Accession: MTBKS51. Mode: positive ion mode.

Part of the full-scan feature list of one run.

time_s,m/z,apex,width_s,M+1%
940,704.710,3.7e1,4,-
941,523.502,1.1e2,36,-
941,335.279,8.9e1,4,-
941,593.557,7.0e1,4,-
941,479.428,6.9e1,4,-
941,422.376,6.0e1,8,-
941,541.448,5.6e1,7,-
941,643.571,5.3e1,7,-
941,674.665,5.0e1,5,-
941,685.627,4.7e1,3,-
941,471.368,4.5e1,4,-
941,747.569,3.2e1,5,-
941,535.500,1.0e2,15,-
941,284.914,8.0e1,14,-
941,612.532,7.5e1,4,-
941,624.630,6.9e1,6,-
941,384.351,6.4e1,10,-
941,573.512,6.4e1,4,-
941,621.605,4.9e1,5,-
941,716.563,4.7e1,15,-
942,636.628,7.8e1,4,-
942,443.340,7.4e1,9,-
942,476.421,6.7e1,7,-
942,559.490,5.8e1,6,-
942,462.400,5.7e1,11,-
942,394.344,5.7e1,3,-
942,339.348,5.2e1,4,-
942,619.605,4.8e1,4,-
942,434.375,4.2e1,7,-
942,165.991,4.0e1,15,-
942,710.665,3.0e1,5,-
942,704.549,3.0e1,5,-
942,615.513,9.1e1,6,-
942,579.555,8.1e1,11,-
942,505.444,6.8e1,6,-
942,575.426,5.1e1,7,-
942,142.995,4.9e1,7,-
942,431.344,3.6e1,3,-
942,583.465,3.6e1,5,-
942,686.667,3.5e1,4,-
943,526.535,1.1e2,41,-
943,549.523,9.0e1,5,-
943,380.327,7.3e1,6,-
943,617.574,5.6e1,3,-
943,540.434,5.2e1,4,-
943,627.545,4.7e1,4,-
943,625.639,4.0e1,4,-
943,351.274,3.9e1,11,-
943,367.321,3.9e1,5,-
943,474.392,3.8e1,6,-
943,241.886,3.6e1,9,-
943,649.657,3.6e1,3,-
943,666.696,3.4e1,3,-
943,594.596,9.8e1,6,-
943,618.600,8.4e1,4,-
943,464.411,7.2e1,12,-
943,513.416,6.3e1,5,-
943,456.448,4.7e1,4,-
943,407.338,4.4e1,5,-
943,286.906,4.3e1,10,-
943,282.281,3.7e1,6,-
943,598.633,3.0e1,4,-
944,452.408,9.9e1,15,-
944,186.982,9.7e1,16,-
944,610.623,7.9e1,4,39
944,489.408,7.7e1,6,-
944,609.613,5.7e1,24,-
944,664.668,5.4e1,9,-
944,678.670,5.1e1,2,-
944,597.620,4.1e1,8,-
944,442.441,4.0e1,4,-
944,675.657,3.4e1,4,-
944,692.690,3.4e1,5,-
944,453.787,3.3e1,3,-
944,422.370,8.2e1,3,-
944,601.534,7.5e1,5,-
944,684.616,6.7e1,6,-
944,516.451,6.1e1,6,-
944,581.499,4.1e1,3,-
944,434.363,4.0e1,4,-
944,322.298,3.1e1,5,-
944,645.627,3.0e1,4,-
945,602.563,1.2e2,10,-
945,454.377,1.1e2,8,-
945,526.539,9.3e1,3,49
945,473.368,6.7e1,9,-
945,613.527,6.3e1,3,-
945,660.652,6.0e1,4,-
945,663.478,5.5e1,4,-
945,554.450,5.4e1,8,-
945,149.023,5.0e1,6,-
945,690.668,4.6e1,3,-
945,668.612,4.4e1,5,-
945,674.485,3.9e1,5,-
945,469.461,3.8e1,4,-
945,368.301,3.8e1,6,-
945,717.567,3.5e1,5,-
945,113.967,3.2e1,7,-
945,577.395,3.0e1,7,-
945,561.511,8.2e1,3,-
945,559.498,6.7e1,6,-
945,411.354,6.6e1,5,-
945,471.367,5.8e1,3,-
945,638.666,4.8e1,4,-
946,551.530,1.1e2,5,-
946,594.586,1.0e2,3,-
946,531.442,9.6e1,5,-
946,484.490,9.4e1,15,-
946,636.642,8.7e1,4,-
946,584.493,8.6e1,3,-
946,491.434,6.8e1,12,-
946,479.433,6.6e1,7,-
946,394.343,5.9e1,10,-
946,635.627,5.7e1,4,-
946,407.344,4.3e1,7,-
946,245.882,4.2e1,9,-
946,500.515,4.0e1,10,-
946,431.336,3.6e1,6,-
946,406.343,3.5e1,6,-
946,512.411,8.8e1,9,-
946,607.591,6.5e1,6,-
946,555.566,5.9e1,7,-
946,513.532,4.6e1,7,-
946,619.596,4.3e1,3,-
946,747.564,4.1e1,4,-
946,633.620,4.0e1,4,-
947,466.429,1.0e2,6,-
947,533.484,9.0e1,19,-
947,490.430,8.4e1,17,-
947,435.362,7.1e1,8,-
947,650.658,6.9e1,9,-
947,644.607,6.8e1,6,-
947,470.471,6.7e1,16,-
947,429.321,6.6e1,6,-
947,477.413,6.6e1,17,-
947,703.552,6.0e1,8,-
947,704.690,3.5e1,7,-
947,500.398,3.3e1,4,-
947,102.093,3.0e1,4,-
947,445.331,1.1e2,32,-
947,577.552,1.0e2,12,-
947,596.608,8.3e1,9,-
947,436.386,7.5e1,8,-
947,380.327,6.8e1,4,-
947,425.384,6.3e1,3,-
947,486.399,5.9e1,4,-
947,419.337,5.2e1,18,-
947,630.477,4.1e1,5,-
948,563.530,1.1e2,19,-
948,582.595,8.4e1,7,-
948,600.550,8.3e1,4,-
948,658.634,4.9e1,6,-
948,481.356,4.4e1,5,-
948,351.270,4.1e1,4,-
948,486.503,3.5e1,19,-
948,529.426,1.1e2,10,-
948,465.403,9.8e1,7,-
948,391.291,7.1e1,18,-
948,624.649,6.7e1,7,-
948,145.959,5.1e1,10,-
948,426.396,5.0e1,3,-
948,540.433,5.0e1,3,-
948,663.645,4.0e1,6,-
949,463.394,7.1e1,10,-
949,664.674,5.2e1,9,-
949,675.648,4.6e1,6,-
949,569.475,4.4e1,11,-
949,672.650,3.8e1,6,-
949,715.205,3.2e1,4,-
949,509.481,9.8e1,10,-
949,618.584,9.3e1,5,-
949,530.468,9.2e1,5,-
949,539.526,8.8e1,5,-
949,481.452,8.1e1,19,-
949,141.986,7.9e1,14,-
949,628.571,6.7e1,5,-
950,588.550,1.2e2,34,-
950,438.386,9.7e1,11,-
950,507.467,9.4e1,40,-
950,561.523,8.9e1,3,-
950,479.425,8.8e1,13,-
950,505.449,8.7e1,15,-
950,141.960,8.0e1,17,-
950,670.590,6.9e1,8,-
950,439.388,6.2e1,7,-
950,644.621,5.5e1,4,-
950,291.254,5.5e1,14,-
950,365.282,5.1e1,9,-
950,744.588,5.0e1,12,-
950,471.372,4.9e1,7,-
950,398.224,3.6e1,3,-
950,551.533,1.1e2,9,-
950,498.497,9.5e1,4,-
950,504.454,8.3e1,15,-
950,567.566,8.0e1,16,-
950,451.390,7.7e1,7,-
950,559.494,7.1e1,4,-
950,790.601,5.1e1,18,-
950,456.445,4.9e1,3,-
950,396.226,4.8e1,6,-
